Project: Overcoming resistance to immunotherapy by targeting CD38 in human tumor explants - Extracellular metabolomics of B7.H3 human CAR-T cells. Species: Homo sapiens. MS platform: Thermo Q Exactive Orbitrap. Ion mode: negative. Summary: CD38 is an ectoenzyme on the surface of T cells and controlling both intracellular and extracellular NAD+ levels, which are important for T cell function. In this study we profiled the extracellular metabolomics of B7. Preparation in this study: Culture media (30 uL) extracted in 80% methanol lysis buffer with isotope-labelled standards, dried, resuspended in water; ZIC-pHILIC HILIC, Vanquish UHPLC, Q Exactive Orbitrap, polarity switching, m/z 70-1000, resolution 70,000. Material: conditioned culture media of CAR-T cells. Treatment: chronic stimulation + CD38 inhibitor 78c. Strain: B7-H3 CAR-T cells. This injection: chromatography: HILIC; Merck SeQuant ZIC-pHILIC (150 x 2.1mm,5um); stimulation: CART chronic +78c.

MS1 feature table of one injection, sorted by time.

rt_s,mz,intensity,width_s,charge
1060,70.313,9.8e5,21,-
1060,103.413,9.4e5,23,-
1060,547.325,9.2e5,15,-
1060,167.960,8.8e5,33,-
1060,402.371,8.6e5,18,-
1060,82.975,8.4e5,7,-
1060,814.238,8.3e5,11,-
1060,347.907,7.7e5,25,-
1060,242.945,6.7e5,29,-
1060,740.261,6.0e5,10,-
1060,360.892,4.9e5,30,-
1060,99.748,4.7e5,17,-
1060,439.861,4.4e5,8,-
1060,91.739,3.9e5,29,-
1061,760.755,2.5e6,22,1
1061,767.750,1.9e6,17,-
1061,204.970,1.6e6,31,-
1061,205.966,1.6e6,19,-
1061,389.877,1.5e6,24,-
1061,754.753,1.2e6,21,-
1061,387.878,1.2e6,25,-
1061,171.960,1.0e6,26,-
1061,810.072,1.0e6,6,-
1061,697.107,9.4e5,16,3
1061,82.087,9.0e5,19,-
1061,865.726,8.8e5,18,-
1061,780.762,8.3e5,24,-
1061,392.854,8.1e5,25,-
1061,102.990,8.1e5,37,-
1061,774.752,7.5e5,19,-
1061,124.972,6.2e5,30,-
1061,724.775,6.1e5,15,-
1061,489.852,5.9e5,13,-
1061,376.887,5.0e5,19,-
1061,180.970,4.9e5,16,-
1061,150.962,4.8e5,32,-
1061,97.526,4.8e5,19,-
1061,228.956,3.7e5,8,-
1062,295.405,2.6e6,26,-
1062,826.732,2.5e6,23,-
1062,789.740,2.4e6,21,3
1062,580.312,2.3e6,24,2
1062,732.427,2.3e6,13,-
1062,601.805,2.1e6,25,-
1062,951.191,2.1e6,19,-
1062,803.071,2.0e6,8,3
1062,838.728,1.9e6,8,-
1062,813.736,1.9e6,23,-
1062,156.955,1.9e6,24,-
1062,91.639,1.7e6,23,-
1062,124.001,1.7e6,33,-
1062,311.930,1.7e6,14,-
1062,909.036,1.7e6,7,-
1062,898.708,1.6e6,19,-
1062,228.922,1.6e6,33,-
1062,895.704,1.5e6,16,3
1062,732.762,1.4e6,11,-
1062,91.637,1.4e6,22,-
1062,73.978,1.2e6,22,-
1062,860.718,1.2e6,24,-
1062,79.864,1.2e6,23,-
1062,378.886,1.2e6,29,-
1062,966.348,1.1e6,10,-
1062,161.976,1.0e6,9,-
1062,833.744,1.0e6,11,-
1062,76.200,9.9e5,15,-
1062,73.977,9.5e5,22,-
1062,416.899,9.2e5,27,-
1062,323.904,8.5e5,18,-
1062,103.411,7.7e5,25,-
1062,82.085,7.2e5,23,-
1062,85.752,7.2e5,24,-
1062,222.926,6.7e5,15,-
1062,434.855,6.5e5,8,-
1062,646.789,6.5e5,24,-
1062,507.333,6.4e5,6,-
1062,811.738,6.2e5,15,-
1062,230.947,6.1e5,17,-
1062,85.751,5.8e5,24,-
1062,93.859,5.3e5,18,-
1062,100.219,5.0e5,26,-
1062,75.939,2.6e5,7,-
1063,228.919,2.2e6,32,-
1063,979.344,2.0e6,13,-
1063,931.192,2.0e6,19,2
1063,190.955,2.0e6,36,-
1063,984.175,1.0e6,17,2
1063,377.902,1.0e6,13,-
1063,183.984,1.0e6,17,-
1063,653.794,8.8e5,17,-
1063,917.702,8.4e5,24,-
1063,76.198,8.0e5,14,-
1063,165.973,7.3e5,21,-
1063,93.861,5.1e5,17,-
1063,373.884,5.0e5,10,-
1063,187.955,4.1e5,10,-
1064,749.764,2.2e6,10,-
1064,400.840,1.8e6,29,-
1064,932.696,1.6e6,22,-
1064,661.450,1.3e6,19,-
1064,759.762,9.0e5,18,-
1064,888.043,6.4e5,19,-
1065,878.211,2.6e6,23,-
1065,852.722,1.9e6,10,-
1065,719.097,1.8e6,18,3
1065,855.728,1.6e6,14,-
1065,648.118,1.6e6,19,-
1065,296.918,1.6e6,32,-
1065,79.865,1.5e6,22,-
1065,527.329,1.4e6,14,2
1065,420.864,1.4e6,15,-
1065,655.290,1.3e6,25,2
1065,782.078,1.3e6,14,-
1065,270.942,1.2e6,32,-
1065,739.429,1.2e6,15,-
1065,919.700,1.1e6,25,-
1065,944.359,1.0e6,18,-
1065,376.906,9.8e5,24,-
1065,354.892,9.4e5,27,-
1065,643.797,9.1e5,17,-
1065,851.405,8.9e5,11,-
1065,830.737,8.3e5,11,-
1065,97.525,5.0e5,19,-
1066,898.208,2.5e6,17,-
1066,277.924,2.3e6,21,-
1066,966.014,2.2e6,21,-
1066,508.834,2.1e6,25,-
1066,860.385,2.0e6,18,-
1066,162.954,1.8e6,26,-
1066,256.926,1.8e6,32,-
1066,768.083,1.7e6,13,-
1066,874.050,1.2e6,23,-
1066,343.896,1.2e6,23,-
1066,845.394,1.1e6,9,3
1066,190.943,1.1e6,29,-
1066,82.975,1.1e6,7,-
1066,294.886,9.3e5,30,-
1066,400.903,7.4e5,9,-
1066,923.364,7.4e5,9,-
1066,245.958,7.2e5,18,-
1066,87.974,6.8e5,24,-
1066,237.932,6.7e5,31,-
1066,979.679,5.9e5,6,-
1066,752.760,5.8e5,14,-
1066,87.972,5.6e5,24,-
1066,458.825,5.5e5,22,-
1066,139.994,5.3e5,19,-
1066,826.232,4.8e5,6,-
1066,83.725,4.6e5,25,-
1066,561.318,4.5e5,10,-
1066,99.746,4.5e5,21,-
1068,866.720,2.6e6,23,-
1068,838.394,2.0e6,17,-
1068,400.895,1.9e6,26,-
1068,294.920,1.9e6,23,-
1068,362.891,1.4e6,31,-
1068,271.937,1.4e6,18,-
1068,96.969,1.1e6,9,-
1068,384.875,9.6e5,27,-
1068,687.281,8.8e5,9,-
1068,886.726,8.2e5,9,-
1068,163.016,4.6e5,18,-
1068,84.991,4.3e5,16,-
1068,162.945,3.9e5,9,-
1069,754.419,2.7e6,21,-
1069,270.928,2.1e6,32,-
1069,100.001,1.0e6,21,-
1069,378.903,6.2e5,26,-
1069,331.893,5.7e5,5,-
1069,168.961,5.0e5,38,-
1069,614.301,4.5e5,15,-
1069,474.846,3.6e5,17,-
1070,162.953,2.2e6,26,-
1070,468.855,1.0e6,26,-
1070,162.969,9.0e5,23,-
1070,369.385,5.8e5,24,-
1070,186.972,5.5e5,32,-
1070,185.976,4.3e5,19,-
1071,873.715,1.7e6,22,-
1071,951.691,1.4e6,18,-
1071,188.948,4.5e5,13,-
1072,228.943,2.2e6,32,-
1072,162.967,2.2e6,36,-
1072,134.973,2.1e6,33,-
1072,590.814,1.5e6,29,-
1072,351.889,4.2e5,9,-
1073,100.989,4.5e5,18,-
1074,230.947,5.0e5,9,-
1074,168.973,4.3e5,11,-
1076,905.693,1.3e6,8,-
1077,156.955,1.1e6,7,-
1077,958.676,7.9e5,7,-
1077,830.052,7.2e5,6,-
1077,162.970,6.6e5,14,-
1077,843.384,6.2e5,8,-
1077,808.062,5.8e5,11,-
1077,514.818,4.9e5,7,-
1077,306.921,4.5e5,6,-
1077,206.966,3.0e5,9,-
1078,779.733,2.4e6,9,-
